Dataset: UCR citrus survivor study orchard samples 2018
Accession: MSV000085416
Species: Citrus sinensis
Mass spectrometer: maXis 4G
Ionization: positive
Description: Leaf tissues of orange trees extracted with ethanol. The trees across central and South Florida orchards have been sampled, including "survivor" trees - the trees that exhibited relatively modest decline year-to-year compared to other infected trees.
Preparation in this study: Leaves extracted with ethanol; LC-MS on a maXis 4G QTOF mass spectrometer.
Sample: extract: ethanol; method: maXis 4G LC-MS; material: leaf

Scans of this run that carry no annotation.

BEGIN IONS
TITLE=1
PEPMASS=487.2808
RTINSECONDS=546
95.0857 8
148.9990 9
149.9981 9
229.0868 14
242.9525 8
243.1147 18
244.0748 6
259.0969 35
260.1002 11
283.0490 7
286.0161 8
317.7979 7
398.3647 7
487.2836 100
END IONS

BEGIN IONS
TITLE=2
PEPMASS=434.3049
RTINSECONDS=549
93.0708 16
136.0457 21
221.0786 15
228.0763 15
249.1638 15
259.0985 30
318.6806 22
355.0482 17
359.2837 18
373.2029 22
386.0728 20
403.2625 17
432.2317 18
434.3002 100
END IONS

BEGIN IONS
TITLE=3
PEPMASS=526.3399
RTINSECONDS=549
181.0853 12
188.1079 11
257.0475 11
265.0836 92
266.0887 11
267.1001 52
268.0995 14
281.0775 64
285.1093 11
317.0527 11
444.2255 12
508.4057 11
523.3040 11
526.3367 100
END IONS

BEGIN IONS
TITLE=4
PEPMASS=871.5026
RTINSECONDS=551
127.0402 7
148.0799 7
314.2791 18
349.0636 6
465.1542 8
469.2004 7
500.6689 7
508.1396 6
577.8381 6
615.2759 10
659.3783 9
659.9429 6
660.3527 8
871.5057 100
END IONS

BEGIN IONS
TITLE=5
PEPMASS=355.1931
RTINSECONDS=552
161.1414 10
169.1030 7
194.0162 8
213.0617 9
229.0830 12
267.1276 11
288.9236 7
295.2908 8
299.0128 9
315.1609 7
331.2984 17
353.1999 9
353.2672 100
355.1936 24
END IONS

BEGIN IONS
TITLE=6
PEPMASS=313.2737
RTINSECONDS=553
84.9540 11
95.0861 19
109.0989 16
135.0456 12
141.9921 12
155.0858 11
185.0097 11
215.0707 17
233.0968 10
244.8555 11
245.0853 13
257.0826 16
311.1494 20
313.2764 100
END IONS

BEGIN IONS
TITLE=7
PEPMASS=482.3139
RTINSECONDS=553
101.0712 16
152.1116 13
167.0728 22
209.1157 24
217.0486 13
251.0680 19
405.2220 13
413.2268 13
441.1153 12
479.2777 16
479.3082 17
479.7986 40
480.3001 14
482.3121 100
END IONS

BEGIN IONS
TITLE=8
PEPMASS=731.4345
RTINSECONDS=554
295.1988 2
313.2021 3
331.2175 2
334.1210 4
335.1241 3
336.1318 2
403.1885 14
404.1931 3
453.2102 7
454.2178 2
519.2955 14
520.3002 3
699.4995 3
731.4341 100
END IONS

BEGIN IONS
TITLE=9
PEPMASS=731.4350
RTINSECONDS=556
243.0821 3
259.0893 2
341.2908 2
403.1957 2
411.0744 2
411.1076 2
450.2368 2
450.7616 2
453.2128 8
470.1327 2
519.2939 9
567.3003 2
728.3712 2
731.4358 100
END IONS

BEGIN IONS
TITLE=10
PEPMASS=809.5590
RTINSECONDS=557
96.0932 3
133.0860 3
177.1186 3
291.1974 5
313.2728 3
335.2571 6
336.2652 3
337.1323 3
349.2362 2
550.5292 6
574.0551 3
625.4637 3
626.4409 5
809.5601 100
END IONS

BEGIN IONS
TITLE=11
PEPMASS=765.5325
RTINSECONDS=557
107.0857 1
118.0935 1
120.0865 1
139.0719 1
281.0935 1
299.1533 1
337.0730 1
337.2072 1
419.7347 1
574.6314 1
582.2182 1
617.4352 1
763.5070 3
765.5334 100
END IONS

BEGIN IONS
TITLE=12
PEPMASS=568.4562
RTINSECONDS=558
95.0835 18
102.0886 25
154.0821 12
158.9990 13
229.0858 29
311.2877 40
343.2003 14
344.0654 13
361.0605 15
368.3515 61
394.0681 12
565.4094 26
566.4127 21
568.4593 100
END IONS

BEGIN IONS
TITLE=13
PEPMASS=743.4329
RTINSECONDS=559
95.0847 4
121.1004 5
133.0959 5
306.2811 53
307.2816 14
337.2750 25
338.2714 6
340.2028 4
465.2229 10
466.2172 7
519.2880 11
520.2954 10
677.5080 4
743.4340 100
END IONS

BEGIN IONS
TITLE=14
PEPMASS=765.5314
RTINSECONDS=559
93.0726 7
259.0959 6
271.1138 8
349.1758 8
358.2310 6
437.1968 7
437.3040 7
441.1206 10
442.3407 7
457.2320 10
543.1570 8
762.5065 17
763.4531 9
765.5341 100
END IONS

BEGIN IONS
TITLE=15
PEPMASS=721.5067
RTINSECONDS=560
95.0878 3
119.0868 3
161.1346 7
189.1265 3
207.1348 3
281.1762 23
306.2743 3
335.2600 16
336.2596 5
541.3882 32
542.3943 7
559.3984 4
599.4871 3
721.5054 100
END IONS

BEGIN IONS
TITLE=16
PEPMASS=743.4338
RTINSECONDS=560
151.0706 3
237.1179 3
306.2772 30
307.2831 7
308.2865 6
337.2719 26
349.1423 3
465.2077 9
466.2083 3
519.2898 9
520.3080 5
677.4769 6
678.4850 3
743.4362 100
END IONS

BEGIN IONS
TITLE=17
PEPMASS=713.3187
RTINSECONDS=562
487.2115 16
507.2317 17
515.2034 17
544.2159 60
545.2204 26
588.2354 24
589.2372 21
617.2349 20
645.2906 17
663.2824 100
664.2839 48
695.3143 32
696.3094 17
713.3213 92
END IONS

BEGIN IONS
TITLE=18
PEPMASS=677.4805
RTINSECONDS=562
189.1226 5
335.1872 5
345.2351 8
349.1439 23
350.1345 9
350.1582 6
388.1298 5
463.1878 5
467.1727 5
531.4014 6
554.2089 5
554.5218 6
674.2729 5
677.4797 100
END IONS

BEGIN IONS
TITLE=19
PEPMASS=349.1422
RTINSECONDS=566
121.1059 7
123.0820 6
221.1096 8
229.0857 6
243.9730 7
245.1159 9
256.0420 5
259.0934 7
261.1488 5
287.3006 11
307.0972 5
329.2109 5
338.2118 6
349.1434 100
END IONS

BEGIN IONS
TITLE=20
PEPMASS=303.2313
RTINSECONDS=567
141.0919 8
143.0910 8
149.0605 8
187.0742 8
189.0649 9
197.1061 8
213.0527 9
220.0313 10
229.0579 12
272.0906 12
287.0877 8
290.0818 9
293.0916 10
303.2310 100
END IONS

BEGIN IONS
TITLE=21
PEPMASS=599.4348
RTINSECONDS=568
137.0957 4
145.1009 4
181.1173 5
197.1319 5
239.0549 4
267.1245 5
319.1957 39
320.1976 10
337.2050 100
338.2079 33
339.2097 4
345.2447 7
355.2183 11
423.2366 5
END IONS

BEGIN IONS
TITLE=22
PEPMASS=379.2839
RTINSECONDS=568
139.1428 5
231.1379 5
239.0759 5
250.0808 11
257.0862 7
271.0909 6
313.1469 29
319.1970 11
330.9426 6
337.2047 25
338.2087 5
358.1806 5
377.3143 7
379.2811 100
END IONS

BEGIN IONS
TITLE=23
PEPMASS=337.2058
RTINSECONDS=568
140.9833 42
169.0026 45
169.0424 46
170.0069 52
170.9915 61
191.0062 65
199.0024 45
199.0345 68
200.0289 42
226.1687 43
265.0714 42
321.2045 76
335.1669 100
337.2044 84
END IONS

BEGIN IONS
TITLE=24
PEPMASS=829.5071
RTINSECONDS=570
123.0793 4
127.0368 4
203.0509 4
243.0845 3
265.0800 3
333.2009 8
419.2710 3
441.2378 3
519.2966 17
520.2986 4
551.2850 7
552.3093 5
555.2181 3
829.5046 100
END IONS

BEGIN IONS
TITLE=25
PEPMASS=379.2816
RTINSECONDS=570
163.1062 22
185.1320 15
215.1082 16
229.0978 19
250.0928 15
257.0826 17
262.0810 18
271.0752 18
313.1407 100
326.0977 18
334.1496 18
377.1499 17
377.1930 25
379.2794 66
END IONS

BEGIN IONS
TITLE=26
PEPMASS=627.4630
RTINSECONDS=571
95.0854 50
109.0988 50
145.1014 39
275.2074 28
331.2298 41
335.2491 50
349.2363 32
537.2213 43
555.2352 29
609.4590 41
610.4467 43
624.2795 65
625.2599 36
627.4677 100
END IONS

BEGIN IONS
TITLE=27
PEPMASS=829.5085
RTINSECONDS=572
148.1194 2
225.0980 1
313.2740 2
333.2015 2
433.2592 1
500.3853 1
519.2953 12
520.2914 2
535.2794 2
551.2836 8
552.2878 3
554.2902 2
827.5641 1
829.5087 100
END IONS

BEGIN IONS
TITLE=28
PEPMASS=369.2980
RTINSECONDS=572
86.0571 11
113.1320 12
142.0857 10
214.9493 12
220.9326 10
230.0389 10
263.0197 10
313.0114 12
327.1174 10
340.2296 11
358.7230 12
363.2322 11
367.2127 12
369.3001 100
END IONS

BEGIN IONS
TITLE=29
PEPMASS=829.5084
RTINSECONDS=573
203.1838 3
243.0800 4
267.2893 2
333.2081 3
366.1981 2
441.1248 4
501.3533 5
519.2971 10
521.4166 2
551.2820 13
663.3550 2
744.4277 3
827.5560 3
829.5049 100
END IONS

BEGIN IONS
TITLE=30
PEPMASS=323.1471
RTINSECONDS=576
85.0275 13
103.0512 17
106.8492 12
203.0584 16
211.0725 17
229.0503 20
239.0724 28
241.0544 13
255.0682 37
271.0950 17
281.0809 100
297.1142 16
320.0471 17
323.1465 96
END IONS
